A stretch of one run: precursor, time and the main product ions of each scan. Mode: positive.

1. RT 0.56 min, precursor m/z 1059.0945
93.0677 (8), 103.0508 (9), 112.8949 (6), 121.0625 (99), 122.0753 (8), 138.0880 (100), 139.0905 (14), 922.0158 (37), 923.0005 (5), 926.5940 (6), 1009.2578 (12)

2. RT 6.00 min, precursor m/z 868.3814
96.9174 (10), 168.0314 (9), 223.1277 (10), 337.1729 (10), 338.2543 (11), 370.7406 (10), 383.2962 (11), 409.1756 (12), 437.1975 (20), 453.1664 (100), 453.2250 (12), 454.1729 (50), 455.1670 (31), 456.1675 (10), 457.1875 (12), 464.9731 (12), 526.7560 (10), 550.0992 (11), 687.2545 (10), 696.7141 (10), 737.0759 (10), 789.0592 (10)

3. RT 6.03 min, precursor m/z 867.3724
133.0859 (6), 184.0127 (6), 198.8568 (5), 204.0851 (5), 249.1662 (5), 344.1406 (5), 381.7414 (5), 425.2214 (6), 437.1919 (8), 438.2056 (5), 438.2609 (4), 453.1671 (100), 453.2666 (5), 453.8108 (4), 454.1705 (29), 455.1650 (12), 455.2051 (4), 536.6021 (6), 616.5046 (4), 667.4896 (5), 799.7501 (4), 835.6793 (4)

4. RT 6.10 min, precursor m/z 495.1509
84.0774 (14), 107.0814 (8), 123.9070 (11), 152.9434 (8), 184.1369 (10), 202.1087 (21), 243.2152 (9), 251.0210 (11), 265.1479 (9), 274.0419 (12), 291.0614 (9), 313.2028 (7), 333.3116 (9), 368.9137 (9), 370.7946 (7), 374.6747 (9), 380.3601 (10), 407.2200 (11), 437.1936 (100), 438.1953 (50), 455.2053 (8), 492.3178 (7)

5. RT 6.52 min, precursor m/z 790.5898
104.1071 (14), 134.9983 (12), 159.1372 (15), 164.9177 (12), 175.1321 (38), 184.0716 (100), 191.0081 (11), 233.1727 (10), 323.2747 (11), 379.2555 (12), 491.1226 (13), 544.3470 (11), 562.8493 (12), 594.1539 (9), 594.9925 (9), 605.5476 (13), 606.5417 (21), 634.8316 (12), 661.1946 (9), 723.8701 (11), 787.6750 (11), 790.5788 (11)

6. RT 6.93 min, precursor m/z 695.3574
97.0976 (10), 107.0052 (11), 124.1105 (12), 129.1367 (9), 133.0698 (15), 171.0028 (10), 174.0971 (11), 184.0746 (9), 211.0501 (9), 233.1123 (14), 239.2384 (11), 260.1061 (10), 320.8477 (9), 328.0950 (11), 357.1009 (8), 385.2214 (9), 435.3608 (9), 525.2299 (100), 526.2266 (24), 527.2379 (14), 551.4946 (13), 695.3603 (31)

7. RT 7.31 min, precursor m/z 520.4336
119.0495 (9), 124.9979 (13), 135.0052 (11), 135.1091 (12), 153.1227 (16), 165.0836 (9), 176.8645 (10), 184.0748 (27), 184.9711 (8), 200.1904 (12), 205.0829 (8), 220.9534 (9), 242.2836 (100), 243.2833 (12), 266.2751 (9), 298.1578 (12), 301.1412 (8), 316.1750 (8), 350.2592 (9), 400.1898 (11), 432.2676 (8), 465.3374 (8)

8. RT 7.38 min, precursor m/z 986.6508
137.0524 (8), 216.0696 (8), 242.1463 (8), 301.1480 (9), 341.3054 (30), 342.3105 (9), 345.7497 (10), 364.2923 (13), 365.2909 (16), 396.2980 (9), 421.2722 (9), 464.3104 (20), 465.3137 (13), 481.5349 (9), 482.3189 (100), 483.3252 (56), 504.3603 (10), 527.3306 (12), 575.5113 (8), 647.6014 (9), 698.3884 (8), 837.6443 (9)

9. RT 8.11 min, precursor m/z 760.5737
89.0578 (10), 124.9957 (11), 138.0491 (11), 140.0696 (11), 168.0315 (11), 179.9766 (12), 184.0722 (100), 186.0921 (12), 278.2136 (11), 303.1455 (10), 338.2653 (10), 341.3030 (10), 346.0606 (10), 547.3322 (22), 575.5037 (15), 577.8987 (10), 617.5041 (17), 618.5129 (11), 659.6161 (10), 661.5986 (10), 662.6881 (10), 758.5747 (10)

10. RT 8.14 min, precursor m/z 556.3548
107.0423 (27), 114.8726 (28), 122.8581 (31), 123.1359 (31), 169.0588 (28), 186.0760 (31), 187.0542 (44), 190.9204 (28), 211.1290 (74), 212.1374 (36), 239.1607 (50), 283.2531 (27), 303.1181 (30), 357.1854 (100), 385.2161 (28), 386.2172 (40), 409.2920 (54), 463.3462 (31), 497.1638 (28), 509.4948 (30), 515.3236 (30), 556.3514 (34)

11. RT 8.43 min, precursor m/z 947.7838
140.0688 (9), 184.0693 (12), 186.0732 (12), 194.9932 (11), 244.0901 (10), 307.2435 (14), 349.4193 (9), 353.2704 (12), 381.2715 (10), 424.1755 (10), 461.8111 (10), 468.4520 (11), 567.1022 (9), 610.3846 (10), 617.5054 (100), 618.5120 (48), 619.5317 (13), 648.7260 (10), 649.2961 (13), 713.4151 (10), 915.5451 (10), 945.7015 (9)

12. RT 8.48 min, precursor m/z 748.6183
81.0715 (14), 85.0241 (11), 125.1335 (14), 143.0249 (13), 184.0705 (100), 185.0759 (11), 219.2108 (11), 221.1101 (11), 264.2581 (18), 311.2501 (13), 360.9312 (12), 389.2032 (11), 568.3853 (14), 575.5016 (14), 576.5078 (14), 603.5306 (19), 604.5449 (15), 605.4632 (12), 605.5490 (28), 606.5522 (17), 607.5487 (13), 748.6110 (11)

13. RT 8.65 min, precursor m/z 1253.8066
250.9077 (9), 261.1204 (10), 376.3041 (12), 529.3101 (9), 617.5146 (100), 618.5214 (80), 619.4520 (10), 620.5539 (9), 637.2999 (25), 638.3010 (38), 639.4386 (10), 659.2873 (94), 659.3792 (10), 660.2804 (35), 661.3008 (10), 661.3663 (10), 717.3181 (9), 719.2841 (9), 725.4871 (9), 851.6850 (10), 853.6702 (10), 900.6060 (9)

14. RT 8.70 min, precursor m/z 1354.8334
140.0664 (12), 351.9283 (12), 416.1252 (12), 444.9110 (13), 481.3132 (13), 575.4024 (13), 575.5019 (17), 576.5031 (16), 577.5174 (95), 578.5198 (42), 579.5244 (15), 664.4858 (11), 694.8112 (11), 711.6481 (16), 717.2442 (13), 718.2462 (17), 718.5345 (100), 719.5394 (83), 720.5323 (17), 762.4986 (14), 788.6075 (11), 803.6505 (13)

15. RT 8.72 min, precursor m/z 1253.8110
204.0880 (9), 496.0962 (9), 539.4425 (9), 616.5245 (9), 617.5092 (100), 617.6406 (9), 618.5145 (37), 619.5173 (12), 620.5212 (13), 637.3087 (16), 638.3216 (12), 640.3135 (9), 657.2347 (9), 659.2844 (47), 660.2918 (31), 661.2819 (10), 718.5455 (9), 837.7093 (9), 838.6761 (10), 851.6632 (9), 1006.2568 (9), 1136.2715 (9)

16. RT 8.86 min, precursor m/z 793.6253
88.0681 (14), 117.0839 (12), 146.9818 (11), 150.0877 (12), 184.0707 (100), 185.0734 (28), 221.1746 (27), 222.0007 (11), 223.1900 (11), 236.1581 (20), 248.1583 (10), 249.1816 (10), 250.1760 (49), 250.2276 (11), 265.2591 (10), 266.1758 (23), 406.2914 (19), 408.2980 (18), 605.5570 (25), 606.5504 (24), 633.4298 (11), 780.6053 (11)

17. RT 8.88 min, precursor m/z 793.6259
86.0925 (11), 94.0273 (12), 117.0905 (13), 125.0002 (11), 133.0950 (13), 141.8743 (12), 184.0717 (100), 185.0759 (16), 236.1602 (33), 250.1736 (33), 339.2856 (12), 408.3128 (12), 518.3496 (10), 605.5522 (15), 606.5530 (13), 606.9857 (11), 613.4910 (11), 636.5209 (12), 727.5630 (12), 750.4559 (12), 789.6136 (23), 791.4874 (11)

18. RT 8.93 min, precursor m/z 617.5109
81.0644 (10), 176.1359 (11), 181.1227 (8), 184.0776 (10), 207.9457 (12), 230.1214 (9), 233.1135 (9), 239.2324 (8), 271.1635 (8), 277.1738 (9), 283.1696 (8), 301.2052 (9), 313.2592 (10), 314.2777 (10), 349.1669 (8), 376.3119 (15), 555.4515 (9), 578.4970 (8), 598.4605 (9), 614.4288 (8), 615.5795 (10), 617.5109 (100)

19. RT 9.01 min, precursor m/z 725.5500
119.0063 (13), 125.0003 (14), 146.9835 (18), 163.1433 (13), 184.0717 (100), 185.0745 (20), 186.0785 (14), 219.1784 (14), 542.4835 (31), 543.4915 (29), 544.5044 (20), 564.5159 (15), 579.5362 (14), 580.5363 (27), 589.5072 (17), 663.4411 (14), 666.4793 (27), 668.4936 (27), 685.4366 (53), 686.4374 (22), 690.8924 (17), 723.6890 (18)

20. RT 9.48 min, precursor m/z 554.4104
177.1099 (13), 198.0487 (12), 211.1947 (11), 221.1371 (17), 253.2693 (10), 264.2670 (100), 264.3067 (12), 264.3194 (10), 265.2724 (23), 267.2594 (11), 279.2960 (12), 282.2794 (22), 284.2831 (11), 345.7432 (11), 411.3819 (36), 493.4423 (11), 505.5290 (11), 516.5070 (16), 534.5273 (19), 535.5390 (12), 551.4205 (12), 551.6386 (12)

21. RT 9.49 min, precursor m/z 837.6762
146.9801 (14), 184.0718 (100), 185.0797 (21), 187.0699 (17), 187.0890 (14), 203.1776 (17), 243.9102 (15), 295.1318 (18), 361.2643 (14), 466.1354 (23), 494.4198 (14), 536.5519 (15), 562.5108 (15), 581.4147 (17), 681.6079 (15), 740.5298 (14), 777.5923 (25), 778.6019 (35), 780.6004 (38), 822.4384 (14), 834.5598 (15), 835.5524 (15)

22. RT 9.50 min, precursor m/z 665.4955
85.0958 (13), 98.9814 (13), 109.0986 (15), 123.1139 (14), 137.1016 (14), 177.1611 (15), 206.7807 (16), 229.1575 (17), 247.1997 (12), 252.2731 (18), 264.2729 (22), 265.2680 (20), 277.2235 (14), 341.1897 (13), 353.2339 (12), 373.2487 (14), 409.2610 (24), 413.3526 (12), 439.2129 (15), 495.2694 (23), 663.4556 (14), 665.4958 (100)

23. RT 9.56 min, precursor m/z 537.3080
102.0946 (20), 183.1506 (14), 239.2382 (14), 251.8024 (13), 252.2631 (15), 265.2688 (19), 266.2833 (37), 281.2956 (18), 282.2746 (44), 283.2580 (25), 283.2911 (21), 284.2891 (13), 305.0694 (13), 336.3594 (16), 345.3139 (13), 397.3555 (15), 399.3512 (13), 405.1784 (28), 406.1931 (17), 498.5470 (13), 522.5273 (34), 537.3132 (100)

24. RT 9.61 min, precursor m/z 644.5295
83.9917 (33), 107.0710 (30), 107.0854 (29), 137.1270 (28), 141.1247 (35), 154.1009 (33), 155.1713 (32), 163.1077 (34), 175.1320 (31), 181.1091 (29), 189.1609 (29), 193.1184 (28), 204.0878 (29), 213.1083 (28), 295.0767 (33), 311.2670 (29), 339.2312 (33), 340.3048 (47), 365.3102 (29), 404.2485 (31), 570.4917 (34), 644.5320 (100)

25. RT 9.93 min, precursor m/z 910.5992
141.1200 (12), 162.0743 (33), 164.0062 (13), 217.1758 (12), 242.8338 (13), 265.2582 (12), 283.9941 (15), 313.2815 (14), 314.2694 (12), 334.0908 (20), 449.2107 (12), 575.5059 (19), 576.5113 (19), 577.5190 (100), 578.5191 (31), 578.5872 (16), 587.3224 (12), 591.4728 (14), 725.5629 (14), 762.4991 (15), 763.5183 (12), 799.5473 (13)

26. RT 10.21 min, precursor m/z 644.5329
101.0932 (31), 117.0865 (30), 133.1023 (32), 141.0921 (33), 161.1314 (33), 172.1073 (30), 179.1452 (52), 180.1426 (31), 205.1236 (33), 206.1413 (31), 227.1282 (43), 228.1316 (41), 277.2180 (80), 313.2723 (63), 335.2122 (100), 351.2536 (97), 391.2278 (31), 411.3475 (67), 412.3466 (41), 589.4797 (49), 630.3791 (33), 644.5343 (79)

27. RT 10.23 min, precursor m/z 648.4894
109.1009 (15), 133.0794 (17), 163.1463 (20), 166.0948 (16), 241.1462 (16), 249.1795 (20), 254.8376 (15), 260.2416 (17), 264.2605 (15), 269.8531 (15), 295.1735 (15), 335.2173 (28), 336.2201 (24), 337.2364 (19), 379.3267 (16), 391.2475 (24), 470.5210 (19), 501.7589 (16), 638.0487 (14), 645.4745 (35), 646.4747 (19), 648.4891 (100)

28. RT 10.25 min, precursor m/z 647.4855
96.0898 (8), 112.0861 (7), 149.0987 (9), 169.1600 (10), 205.1078 (8), 237.0550 (10), 237.9250 (8), 264.2687 (8), 281.1201 (8), 283.2606 (8), 291.1978 (8), 335.2183 (13), 348.1618 (9), 391.2457 (16), 436.8900 (8), 499.0995 (8), 591.4797 (8), 644.5265 (14), 645.4719 (13), 645.5415 (11), 645.6583 (9), 647.4879 (100)

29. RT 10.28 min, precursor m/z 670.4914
97.0979 (44), 99.0745 (58), 144.0757 (46), 158.9660 (47), 161.1303 (45), 175.1298 (65), 206.1553 (54), 215.1612 (78), 227.1249 (47), 241.2478 (45), 277.2172 (53), 278.2906 (52), 291.2159 (55), 340.3150 (44), 351.2501 (74), 352.2501 (73), 437.3655 (44), 517.4354 (55), 604.4627 (45), 615.4969 (100), 616.4954 (83), 633.4965 (50)

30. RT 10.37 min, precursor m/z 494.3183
95.0867 (15), 127.0713 (13), 137.0922 (11), 154.1381 (11), 158.8129 (16), 222.0366 (14), 240.2666 (12), 253.0428 (100), 254.0403 (21), 255.0517 (11), 307.1775 (11), 309.1054 (74), 310.1048 (22), 313.1782 (16), 319.1694 (12), 357.1461 (11), 365.1659 (79), 366.1667 (21), 405.3328 (11), 425.0166 (14), 433.3254 (15), 434.3331 (12)

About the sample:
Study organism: Homo sapiens
Acquired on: maXis
Preparation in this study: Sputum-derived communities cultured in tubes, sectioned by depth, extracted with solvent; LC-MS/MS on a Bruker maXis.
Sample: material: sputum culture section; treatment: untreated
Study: 3D WinCF Tubes
